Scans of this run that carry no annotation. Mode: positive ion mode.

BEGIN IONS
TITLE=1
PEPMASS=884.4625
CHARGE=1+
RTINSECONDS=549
398.1422 68
412.1592 38
470.1988 67
484.2151 33
488.2092 45
511.2253 33
813.4123 100
814.4153 33
841.4442 39
884.4519 90
END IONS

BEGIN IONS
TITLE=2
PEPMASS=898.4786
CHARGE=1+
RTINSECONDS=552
398.1415 82
412.1583 79
470.1989 83
484.2148 81
487.2018 35
488.2094 60
502.2251 61
827.4288 94
828.4323 32
898.4782 100
END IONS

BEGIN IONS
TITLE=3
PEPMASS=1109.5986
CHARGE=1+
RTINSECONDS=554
412.1577 50
465.1320 64
483.2072 28
484.2143 30
501.2179 59
609.2601 100
637.2928 32
680.3109 83
894.4839 55
912.4946 51
END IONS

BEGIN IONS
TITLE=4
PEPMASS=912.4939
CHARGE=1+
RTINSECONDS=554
410.1411 25
412.1572 93
430.1675 31
484.2145 100
501.2178 42
502.2249 71
525.2419 22
841.4435 55
842.4465 20
912.4941 65
END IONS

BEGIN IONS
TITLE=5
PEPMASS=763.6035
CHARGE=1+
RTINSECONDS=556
60.0810 2
86.0965 9
120.9662 2
125.0000 4
184.0735 100
185.0771 14
186.0777 5
199.1337 2
393.2975 63
394.3012 10
END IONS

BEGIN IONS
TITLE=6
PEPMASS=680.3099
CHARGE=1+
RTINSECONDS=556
364.0714 12
412.1571 36
421.1423 12
438.1447 22
465.1321 100
466.1350 13
609.2617 94
610.2646 19
637.2932 29
680.3111 46
END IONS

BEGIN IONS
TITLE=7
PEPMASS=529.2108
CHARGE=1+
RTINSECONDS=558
341.0918 47
412.1574 100
426.1350 27
444.1455 18
453.1874 25
458.1609 91
471.1694 22
483.2067 48
515.1955 17
529.2114 52
END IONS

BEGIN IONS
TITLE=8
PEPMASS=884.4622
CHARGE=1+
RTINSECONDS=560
384.1257 33
398.1422 52
412.1588 39
470.1990 58
484.2150 34
488.2090 37
813.4132 100
814.4163 34
841.4448 35
884.4557 83
END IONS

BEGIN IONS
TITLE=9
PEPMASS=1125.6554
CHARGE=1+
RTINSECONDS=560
347.0948 6
365.1059 2
509.1481 6
521.3087 7
567.1887 5
683.3595 2
801.5468 2
845.4120 30
846.4148 7
1125.6549 100
END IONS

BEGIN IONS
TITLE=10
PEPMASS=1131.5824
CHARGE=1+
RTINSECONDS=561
412.1571 47
465.1321 21
484.2146 53
501.2182 20
502.2252 38
525.2409 23
841.4434 43
912.4938 100
913.4966 31
1131.5823 85
END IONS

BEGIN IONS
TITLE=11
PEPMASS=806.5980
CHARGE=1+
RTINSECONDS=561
67.0544 5
73.0285 4
81.0700 3
95.0856 3
109.1012 7
199.1330 100
200.1364 7
309.2788 88
310.2823 12
806.5977 5
END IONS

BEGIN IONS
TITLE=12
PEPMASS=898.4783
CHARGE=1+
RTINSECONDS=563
398.1413 73
412.1580 69
470.1986 77
484.2146 77
488.2092 56
502.2250 54
827.4285 88
828.4316 31
855.4592 30
898.4779 100
END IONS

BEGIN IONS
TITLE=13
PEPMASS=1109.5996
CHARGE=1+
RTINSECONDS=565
412.1571 50
465.1318 73
483.2070 30
484.2148 34
501.2176 57
609.2605 100
637.2921 32
680.3107 97
894.4832 48
912.4943 61
END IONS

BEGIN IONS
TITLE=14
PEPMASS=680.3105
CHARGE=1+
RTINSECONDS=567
364.0715 13
412.1570 37
421.1423 12
438.1446 22
465.1319 100
466.1347 14
609.2614 84
610.2643 19
637.2928 27
680.3129 42
END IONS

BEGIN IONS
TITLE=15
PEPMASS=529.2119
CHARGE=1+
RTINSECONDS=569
341.0923 50
412.1578 100
426.1353 29
430.1715 21
444.1461 23
453.1861 26
458.1611 91
471.1694 22
483.2067 42
529.2123 56
END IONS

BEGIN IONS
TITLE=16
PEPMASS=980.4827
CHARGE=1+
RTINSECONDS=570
283.2632 18
412.1573 43
484.2147 53
501.2179 20
502.2253 34
525.2418 24
841.4431 40
912.4943 100
913.4966 24
980.4718 25
END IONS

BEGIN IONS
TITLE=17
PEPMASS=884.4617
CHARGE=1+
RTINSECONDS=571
398.1427 47
412.1585 43
456.1793 32
470.1991 55
484.2151 44
488.2100 36
813.4133 100
814.4164 34
841.4443 39
884.4582 84
END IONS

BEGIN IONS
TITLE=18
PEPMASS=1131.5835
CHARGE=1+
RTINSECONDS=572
412.1570 53
465.1319 23
484.2143 65
502.2249 41
525.2413 29
841.4428 49
912.4936 100
913.4956 32
934.4761 29
1131.5818 100
END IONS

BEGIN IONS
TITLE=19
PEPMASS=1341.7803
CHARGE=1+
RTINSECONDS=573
412.1569 27
484.2146 34
501.2177 22
502.2250 26
525.2411 18
841.4431 38
869.4746 14
894.4827 15
912.4939 100
913.4968 26
END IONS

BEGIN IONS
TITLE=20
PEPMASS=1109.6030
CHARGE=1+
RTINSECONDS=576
412.1573 51
430.1676 26
465.1317 70
484.2144 29
501.2178 62
609.2604 100
637.2929 30
680.3110 87
894.4830 52
912.4942 59
END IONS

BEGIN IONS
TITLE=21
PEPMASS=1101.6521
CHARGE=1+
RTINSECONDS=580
347.0950 4
497.3080 2
509.1477 5
521.3087 3
567.1892 4
777.5483 2
821.4122 9
845.4117 18
846.4152 4
1101.6542 100
END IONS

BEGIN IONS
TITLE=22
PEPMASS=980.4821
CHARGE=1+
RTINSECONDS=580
412.1571 43
484.2142 50
501.2173 20
502.2252 37
525.2416 28
697.3124 17
841.4432 42
912.4938 100
913.4969 32
980.4750 23
END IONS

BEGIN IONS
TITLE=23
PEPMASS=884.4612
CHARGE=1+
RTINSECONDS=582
384.1254 34
398.1428 57
412.1581 57
456.1773 36
470.1993 63
484.2147 47
488.2100 36
813.4125 100
841.4445 39
884.4576 92
END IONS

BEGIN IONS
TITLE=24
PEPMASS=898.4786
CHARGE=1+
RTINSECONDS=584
398.1414 84
412.1584 77
470.1988 88
484.2147 82
487.2023 33
488.2094 65
502.2253 62
827.4290 99
855.4596 36
898.4783 100
END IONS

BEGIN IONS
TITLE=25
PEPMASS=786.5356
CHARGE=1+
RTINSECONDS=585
86.0964 9
184.0735 100
269.0811 8
287.0914 8
315.0863 13
333.0969 16
379.1024 8
389.1595 10
435.1653 7
445.2219 12
END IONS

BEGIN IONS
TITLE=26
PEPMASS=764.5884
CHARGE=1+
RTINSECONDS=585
67.0544 4
73.0285 3
95.0855 2
109.1013 6
184.0735 6
199.1330 95
200.1364 7
311.2944 100
312.2978 14
764.5878 5
END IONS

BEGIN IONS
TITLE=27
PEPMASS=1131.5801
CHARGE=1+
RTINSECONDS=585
412.1571 50
465.1319 23
484.2141 58
501.2175 19
502.2250 36
525.2415 26
841.4429 43
912.4933 100
913.4966 29
1131.5809 90
END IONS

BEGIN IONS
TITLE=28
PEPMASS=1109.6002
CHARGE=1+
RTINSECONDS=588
412.1568 58
465.1317 87
483.2066 30
484.2142 36
501.2177 54
609.2603 100
637.2927 33
680.3099 74
894.4830 39
912.4941 44
END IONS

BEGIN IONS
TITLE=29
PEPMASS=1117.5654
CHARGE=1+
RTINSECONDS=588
398.1412 16
412.1579 23
470.1995 17
484.2148 22
502.2248 16
755.3710 18
827.4288 29
898.4791 44
899.4795 20
1117.5659 100
END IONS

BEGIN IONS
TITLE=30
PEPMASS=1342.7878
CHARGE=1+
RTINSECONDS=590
412.1571 39
484.2144 48
485.2180 20
501.2176 26
502.2242 35
525.2408 23
841.4420 40
842.4449 27
912.4933 100
913.4963 79
END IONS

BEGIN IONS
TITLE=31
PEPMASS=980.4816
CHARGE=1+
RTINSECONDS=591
412.1569 53
430.1677 18
484.2144 62
501.2180 24
502.2253 43
525.2417 30
841.4438 41
912.4943 100
913.4962 26
980.4686 21
END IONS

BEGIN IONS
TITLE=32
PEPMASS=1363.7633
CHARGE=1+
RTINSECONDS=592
412.1571 18
484.2143 25
501.2179 9
502.2252 20
525.2415 14
697.3118 12
769.3848 12
841.4422 21
912.4932 18
1363.7684 100
END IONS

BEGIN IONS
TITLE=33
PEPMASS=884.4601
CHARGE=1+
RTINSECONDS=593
384.1252 35
398.1427 53
412.1582 51
470.1998 62
484.2144 45
488.2097 41
813.4127 100
814.4149 36
841.4420 35
884.4543 94
END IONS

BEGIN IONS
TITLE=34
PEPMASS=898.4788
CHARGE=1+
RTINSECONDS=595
398.1413 94
412.1583 84
470.1986 95
484.2148 94
487.2020 37
488.2093 69
502.2251 65
683.2978 33
827.4289 98
898.4788 100
END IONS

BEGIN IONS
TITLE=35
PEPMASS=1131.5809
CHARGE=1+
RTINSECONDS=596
412.1570 55
430.1679 18
465.1320 24
484.2147 60
502.2251 40
525.2408 24
841.4430 46
912.4939 100
913.4965 32
1131.5814 92
END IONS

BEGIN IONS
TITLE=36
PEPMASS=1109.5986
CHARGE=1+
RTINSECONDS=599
412.1571 47
465.1321 72
484.2142 28
501.2174 57
609.2608 94
637.2931 26
680.3105 100
841.4422 24
894.4827 57
912.4927 60
END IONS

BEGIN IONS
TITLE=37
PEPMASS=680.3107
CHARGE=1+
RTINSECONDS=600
412.1572 33
421.1418 11
438.1444 21
440.1889 11
465.1320 96
466.1346 13
609.2614 100
610.2647 21
637.2933 28
680.3105 54
END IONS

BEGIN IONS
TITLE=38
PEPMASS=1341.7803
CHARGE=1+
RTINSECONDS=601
412.1569 24
484.2143 31
501.2180 18
502.2252 20
525.2421 15
841.4425 32
869.4741 11
894.4819 12
912.4937 100
913.4976 24
END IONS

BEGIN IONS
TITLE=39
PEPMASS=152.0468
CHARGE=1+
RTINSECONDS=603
88.0043 21
89.0019 7
97.0096 9
100.0143 5
110.0714 4
111.0202 100
112.0179 30
115.9641 5
133.9746 3
138.9801 3
END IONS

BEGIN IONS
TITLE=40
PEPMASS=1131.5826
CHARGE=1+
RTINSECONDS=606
412.1572 59
465.1318 24
484.2144 65
501.2176 22
502.2250 41
525.2413 30
841.4431 49
912.4939 100
913.4969 31
1131.5828 80
END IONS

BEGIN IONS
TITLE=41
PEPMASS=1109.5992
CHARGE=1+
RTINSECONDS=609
412.1570 45
465.1320 68
483.2069 21
484.2143 25
501.2175 49
609.2606 91
637.2930 27
680.3107 100
894.4835 40
912.4939 48
END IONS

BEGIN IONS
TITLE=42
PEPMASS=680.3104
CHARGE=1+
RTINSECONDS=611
364.0709 11
412.1567 38
438.1442 21
440.1880 11
465.1319 95
466.1349 13
609.2614 100
610.2646 21
637.2932 31
680.3106 54
END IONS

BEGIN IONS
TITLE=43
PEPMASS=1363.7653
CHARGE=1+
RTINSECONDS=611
412.1570 22
484.2144 28
502.2250 19
525.2412 16
697.3133 10
769.3861 11
841.4427 18
869.4758 8
912.4943 17
1363.7687 100
END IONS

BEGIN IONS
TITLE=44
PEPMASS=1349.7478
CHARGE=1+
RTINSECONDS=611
412.1572 9
470.1986 7
484.2144 15
502.2252 8
525.2422 6
827.4302 6
898.4764 5
920.4619 5
921.4678 8
1349.7539 100
END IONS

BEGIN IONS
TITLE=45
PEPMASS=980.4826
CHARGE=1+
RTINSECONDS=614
412.1567 39
430.1680 16
484.2144 45
501.2183 18
502.2250 29
525.2421 21
841.4431 39
912.4943 100
913.4963 21
980.4818 25
END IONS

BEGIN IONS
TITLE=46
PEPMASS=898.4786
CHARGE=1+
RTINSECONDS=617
398.1413 56
412.1583 56
470.1988 62
484.2147 60
487.2021 32
488.2094 49
502.2252 44
827.4289 91
855.4587 34
898.4780 100
END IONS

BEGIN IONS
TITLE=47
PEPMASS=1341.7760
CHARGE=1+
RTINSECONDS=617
412.1569 30
484.2147 36
501.2176 23
502.2248 26
525.2418 18
841.4427 37
869.4739 14
894.4853 14
912.4937 100
913.4965 25
END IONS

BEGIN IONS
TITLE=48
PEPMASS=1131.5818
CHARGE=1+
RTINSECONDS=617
412.1570 60
430.1674 19
465.1317 25
484.2147 65
502.2249 42
525.2412 28
841.4434 47
912.4939 100
913.4964 29
1131.5813 86
END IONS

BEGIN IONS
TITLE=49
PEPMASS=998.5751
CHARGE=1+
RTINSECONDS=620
412.1581 31
484.2141 39
501.2198 15
502.2245 25
525.2410 15
841.4421 41
842.4437 19
869.4681 12
912.4944 100
913.4975 45
END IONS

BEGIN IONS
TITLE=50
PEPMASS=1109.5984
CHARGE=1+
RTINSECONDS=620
412.1571 58
430.1678 28
465.1320 80
484.2143 33
501.2176 56
609.2603 100
637.2930 33
680.3107 87
894.4825 49
912.4941 52
END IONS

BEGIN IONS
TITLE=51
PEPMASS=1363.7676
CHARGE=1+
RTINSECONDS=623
412.1570 16
484.2144 20
502.2251 15
525.2415 11
697.3144 7
769.3855 8
841.4429 14
869.4745 6
912.4935 16
1363.7693 100
END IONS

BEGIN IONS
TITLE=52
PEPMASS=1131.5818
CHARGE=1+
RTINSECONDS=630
412.1569 40
484.2145 47
501.2177 18
502.2248 32
525.2413 24
769.3857 18
841.4427 44
912.4934 100
913.4962 34
1131.5795 65
END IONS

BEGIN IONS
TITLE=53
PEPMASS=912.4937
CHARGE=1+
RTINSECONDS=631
412.1571 68
430.1674 28
484.2144 81
501.2175 49
502.2249 65
525.2415 22
697.3141 19
841.4432 80
869.4754 28
912.4942 100
END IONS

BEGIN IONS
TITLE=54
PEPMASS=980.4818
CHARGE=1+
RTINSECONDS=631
412.1567 34
484.2145 43
501.2176 18
502.2248 23
525.2412 20
697.3132 13
841.4421 40
912.4943 100
913.4968 24
980.4818 26
END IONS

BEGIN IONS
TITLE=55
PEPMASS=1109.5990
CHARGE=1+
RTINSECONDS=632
412.1569 55
465.1319 73
483.2071 26
484.2147 31
501.2175 54
609.2601 100
637.2917 35
680.3107 84
894.4832 44
912.4942 48
END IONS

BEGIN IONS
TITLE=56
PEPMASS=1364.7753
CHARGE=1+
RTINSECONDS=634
412.1569 24
484.2143 30
485.2184 11
502.2248 21
525.2417 14
841.4430 17
842.4474 10
912.4930 16
913.4965 11
1364.7717 100
END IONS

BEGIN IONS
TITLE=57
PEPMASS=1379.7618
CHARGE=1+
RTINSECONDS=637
236.0895 6
380.2195 5
412.1570 13
450.2616 8
484.2143 16
502.2250 9
525.2419 6
841.4422 6
951.4761 6
1379.7645 100
END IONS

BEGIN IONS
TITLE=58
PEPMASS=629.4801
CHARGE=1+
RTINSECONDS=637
306.1259 5
362.1877 19
418.2505 43
419.2547 7
474.3133 100
475.3163 19
530.3762 51
531.3801 13
586.4382 61
587.4414 17
END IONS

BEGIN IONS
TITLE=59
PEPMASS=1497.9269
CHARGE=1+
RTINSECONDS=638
412.1570 27
484.2144 35
501.2174 14
502.2252 23
525.2413 18
697.3132 13
841.4429 37
869.4753 13
912.4935 100
913.4969 17
END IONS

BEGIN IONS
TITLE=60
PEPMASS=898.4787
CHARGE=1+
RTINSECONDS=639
398.1414 71
412.1582 68
470.1988 70
484.2147 73
488.2093 46
502.2252 44
683.2985 29
827.4290 86
855.4589 32
898.4788 100
END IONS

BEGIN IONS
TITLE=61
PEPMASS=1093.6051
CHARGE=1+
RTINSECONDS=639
412.1570 24
438.1442 65
465.1319 50
499.2016 27
607.2464 34
609.2613 30
664.3163 27
680.3104 44
878.4874 70
896.4987 100
END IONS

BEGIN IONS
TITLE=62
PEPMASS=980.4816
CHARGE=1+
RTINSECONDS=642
412.1568 36
484.2147 47
501.2174 20
502.2251 35
525.2410 27
697.3141 16
841.4435 37
912.4937 100
913.4954 27
980.4810 21
END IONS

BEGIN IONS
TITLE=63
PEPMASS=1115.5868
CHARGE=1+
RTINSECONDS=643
412.1563 27
465.1315 17
484.2148 23
502.2251 15
596.2537 20
609.2994 28
825.4489 55
896.4982 100
897.5019 26
1115.5861 98
END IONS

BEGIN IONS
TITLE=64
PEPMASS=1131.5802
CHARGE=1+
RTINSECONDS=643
412.1570 50
484.2142 56
502.2256 39
525.2414 27
697.3102 18
769.3830 20
841.4414 41
912.4938 100
913.4956 32
1131.5780 66
END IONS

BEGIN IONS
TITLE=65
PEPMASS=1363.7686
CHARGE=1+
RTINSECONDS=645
412.1567 16
484.2144 19
502.2249 14
525.2414 10
769.3859 8
841.4422 15
912.4933 15
934.4757 20
935.4816 10
1363.7683 100
END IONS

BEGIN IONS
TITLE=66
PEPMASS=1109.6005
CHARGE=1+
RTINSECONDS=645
412.1565 53
465.1320 76
484.2135 50
501.2171 70
609.2599 100
610.2634 46
680.3094 82
681.3137 46
894.4808 46
912.4935 53
END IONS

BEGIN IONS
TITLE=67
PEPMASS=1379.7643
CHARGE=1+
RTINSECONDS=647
236.0893 6
380.2191 5
412.1566 12
430.1682 5
484.2147 13
502.2246 9
525.2421 6
841.4420 6
951.4767 9
1379.7640 100
END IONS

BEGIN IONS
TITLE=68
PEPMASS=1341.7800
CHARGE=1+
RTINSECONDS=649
412.1568 24
483.2066 14
484.2142 41
501.2171 16
502.2247 20
525.2413 18
841.4423 31
894.4822 12
912.4936 100
913.4965 22
END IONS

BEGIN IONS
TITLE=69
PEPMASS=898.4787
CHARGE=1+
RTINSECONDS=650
398.1414 50
412.1583 50
470.1985 53
484.2147 52
488.2093 33
502.2249 32
827.4293 93
828.4325 29
855.4588 34
898.4792 100
END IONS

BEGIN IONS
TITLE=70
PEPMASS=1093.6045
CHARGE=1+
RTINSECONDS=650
412.1572 34
438.1440 56
465.1321 77
484.2144 26
607.2457 32
609.2614 39
664.3165 26
680.3110 58
878.4877 68
896.4985 100
END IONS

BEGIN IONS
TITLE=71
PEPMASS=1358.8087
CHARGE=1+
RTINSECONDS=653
412.1569 23
483.2071 19
484.2142 38
501.2175 19
502.2250 23
525.2405 18
841.4421 29
912.4940 100
913.4969 28
928.4899 24
END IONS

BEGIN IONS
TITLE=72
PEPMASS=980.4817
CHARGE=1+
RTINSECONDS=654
412.1568 41
484.2145 49
501.2185 21
502.2252 39
525.2411 30
697.3148 16
841.4432 42
912.4940 100
913.4972 25
980.4810 27
END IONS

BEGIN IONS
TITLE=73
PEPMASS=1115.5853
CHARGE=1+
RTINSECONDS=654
412.1573 29
465.1329 16
484.2145 18
596.2543 17
609.3000 29
650.3246 15
825.4496 41
896.4990 83
897.5005 24
1115.5872 100
END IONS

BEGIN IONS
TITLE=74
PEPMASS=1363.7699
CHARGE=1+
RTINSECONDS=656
236.0892 7
412.1566 18
483.2066 9
484.2139 30
502.2245 15
525.2412 12
841.4424 14
912.4931 11
935.4830 15
1363.7690 100
END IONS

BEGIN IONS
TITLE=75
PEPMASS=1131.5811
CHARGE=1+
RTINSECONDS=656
412.1567 49
484.2142 54
501.2181 16
502.2254 39
525.2419 24
769.3840 18
841.4431 43
912.4940 100
913.4976 26
1131.5780 54
END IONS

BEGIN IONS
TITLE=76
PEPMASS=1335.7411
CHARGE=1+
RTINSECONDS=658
163.0241 20
236.0896 25
380.2192 28
412.1576 24
484.2147 25
502.2253 15
841.4399 14
935.4840 60
936.4868 46
1335.7372 100
END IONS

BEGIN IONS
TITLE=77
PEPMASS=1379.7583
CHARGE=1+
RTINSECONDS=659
236.0896 5
412.1568 13
450.2612 7
484.2144 15
502.2251 11
525.2421 6
841.4425 6
912.4944 6
951.4740 6
1379.7629 100
END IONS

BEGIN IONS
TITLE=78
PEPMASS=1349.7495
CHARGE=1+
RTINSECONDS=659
236.0896 8
412.1576 17
484.2143 20
502.2249 11
525.2423 8
827.4282 7
841.4427 7
912.4910 8
920.4664 7
1349.7549 100
END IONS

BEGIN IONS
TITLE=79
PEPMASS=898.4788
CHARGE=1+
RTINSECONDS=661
398.1415 79
412.1585 76
470.1988 80
484.2148 81
488.2092 56
502.2252 57
511.2259 44
525.2418 43
827.4296 89
898.4782 100
END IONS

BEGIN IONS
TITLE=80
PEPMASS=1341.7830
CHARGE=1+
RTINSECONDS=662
412.1573 17
483.2067 13
484.2141 32
501.2177 16
502.2249 18
525.2410 15
841.4429 29
894.4827 12
912.4937 100
913.4968 24
END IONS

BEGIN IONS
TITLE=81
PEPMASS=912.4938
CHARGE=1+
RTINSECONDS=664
412.1570 85
430.1675 30
484.2144 95
501.2175 51
502.2247 70
525.2413 23
841.4431 78
842.4464 30
869.4754 28
912.4938 100
END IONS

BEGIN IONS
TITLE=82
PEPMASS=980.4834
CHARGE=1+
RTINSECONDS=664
309.2787 27
412.1569 37
484.2145 41
501.2178 19
502.2251 30
525.2415 22
841.4431 37
912.4940 100
913.4968 30
980.4813 23
END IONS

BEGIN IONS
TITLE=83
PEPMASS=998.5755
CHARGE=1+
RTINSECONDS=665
412.1571 50
430.1683 20
484.2138 55
485.2186 21
501.2182 28
502.2239 38
525.2419 30
841.4435 48
912.4930 100
913.4971 50
END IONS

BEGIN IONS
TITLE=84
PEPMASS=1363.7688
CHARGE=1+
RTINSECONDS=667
412.1567 17
484.2140 25
502.2247 16
525.2412 12
769.3850 9
841.4427 15
912.4933 14
934.4758 18
935.4821 15
1363.7690 100
END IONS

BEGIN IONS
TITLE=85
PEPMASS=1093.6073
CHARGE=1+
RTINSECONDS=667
412.1576 35
438.1425 42
465.1318 63
484.2139 36
607.2455 42
609.2701 34
680.3115 42
878.4886 77
895.7375 27
896.5001 100
END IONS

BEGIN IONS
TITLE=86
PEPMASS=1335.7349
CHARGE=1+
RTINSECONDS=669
163.0240 9
236.0895 13
380.2195 15
412.1579 13
484.2145 14
502.2243 10
841.4442 8
935.4836 43
936.4866 11
1335.7382 100
END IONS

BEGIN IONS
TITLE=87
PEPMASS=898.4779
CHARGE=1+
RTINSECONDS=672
398.1409 50
412.1581 57
470.1987 61
484.2148 67
488.2094 43
502.2260 34
511.2267 32
525.2418 34
827.4291 82
898.4783 100
END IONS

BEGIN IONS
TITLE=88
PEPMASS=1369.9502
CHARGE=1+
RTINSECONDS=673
383.1406 15
439.2029 45
495.2657 100
496.2692 30
551.3287 55
552.3320 18
607.3908 52
608.3942 21
663.4529 98
664.4562 42
END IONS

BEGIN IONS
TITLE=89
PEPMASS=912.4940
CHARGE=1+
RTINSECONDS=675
410.1412 21
412.1570 91
430.1676 30
484.2144 100
485.2196 21
501.2175 35
502.2250 79
525.2413 31
841.4429 51
912.4938 59
END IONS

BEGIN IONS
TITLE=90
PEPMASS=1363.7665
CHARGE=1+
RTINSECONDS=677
412.1570 30
484.2142 37
502.2247 22
525.2422 15
701.4088 19
841.4427 18
912.4933 23
934.4763 20
935.4814 23
1363.7690 100
END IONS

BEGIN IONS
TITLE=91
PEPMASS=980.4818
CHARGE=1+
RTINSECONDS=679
412.1573 52
430.1680 20
484.2143 63
501.2178 24
502.2252 49
525.2413 30
841.4443 46
912.4945 100
913.4980 34
980.4837 27
END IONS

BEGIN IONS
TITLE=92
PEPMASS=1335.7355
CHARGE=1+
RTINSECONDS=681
163.0241 7
236.0895 12
380.2198 12
412.1568 12
484.2144 14
502.2256 10
841.4413 7
935.4827 32
936.4866 9
1335.7378 100
END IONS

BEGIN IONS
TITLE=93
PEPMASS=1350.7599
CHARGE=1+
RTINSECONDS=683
412.1570 14
484.2148 16
502.2253 10
685.4343 44
686.4376 94
687.4408 59
688.4454 8
727.4644 10
921.4667 9
1350.7567 100
END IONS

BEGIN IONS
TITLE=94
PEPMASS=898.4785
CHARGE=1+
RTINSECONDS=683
398.1416 57
412.1586 52
470.1989 59
484.2150 58
488.2094 40
502.2254 41
827.4297 92
828.4330 35
855.4598 34
898.4795 100
END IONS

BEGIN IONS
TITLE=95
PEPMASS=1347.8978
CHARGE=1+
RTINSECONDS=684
412.1570 3
484.2142 3
502.2252 3
525.2423 2
685.4341 100
686.4374 50
687.4403 5
726.4608 10
727.4644 5
912.4939 2
END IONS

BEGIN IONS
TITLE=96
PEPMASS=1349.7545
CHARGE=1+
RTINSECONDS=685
412.1574 14
484.2146 17
502.2255 11
525.2423 8
685.4344 81
686.4376 100
687.4411 20
727.4648 10
827.4317 8
1349.7560 95
END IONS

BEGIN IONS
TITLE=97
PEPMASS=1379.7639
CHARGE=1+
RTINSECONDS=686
412.1570 17
484.2145 17
502.2247 12
525.2413 10
697.3132 6
767.3704 6
841.4423 7
912.4931 8
950.4713 6
1379.7644 100
END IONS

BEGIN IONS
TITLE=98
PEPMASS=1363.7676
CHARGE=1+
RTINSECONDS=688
412.1567 22
484.2142 26
502.2249 16
525.2413 11
769.3857 8
841.4426 14
912.4933 16
934.4760 14
935.4820 8
1363.7683 100
END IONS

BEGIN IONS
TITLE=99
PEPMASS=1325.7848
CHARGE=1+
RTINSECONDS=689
412.1570 39
484.2144 41
495.2661 52
501.2175 33
551.3283 32
609.2995 31
825.4482 45
841.4424 31
896.4980 100
912.4937 81
END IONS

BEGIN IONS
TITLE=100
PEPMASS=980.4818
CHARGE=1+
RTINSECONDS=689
412.1571 45
430.1674 16
484.2146 56
501.2176 21
502.2251 34
525.2416 24
841.4436 42
912.4938 100
913.4977 24
980.4822 24
END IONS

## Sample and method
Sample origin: Alternaria
Acquired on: Q Exactive
Preparation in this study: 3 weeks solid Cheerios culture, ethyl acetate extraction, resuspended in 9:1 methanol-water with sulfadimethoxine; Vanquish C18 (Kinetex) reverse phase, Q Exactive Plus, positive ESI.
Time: 3 weeks
Extract: ethyl acetate
Material: fungal culture extract
Method: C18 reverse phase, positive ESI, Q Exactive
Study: Chemical and Genetic Fungal Diversity
Repository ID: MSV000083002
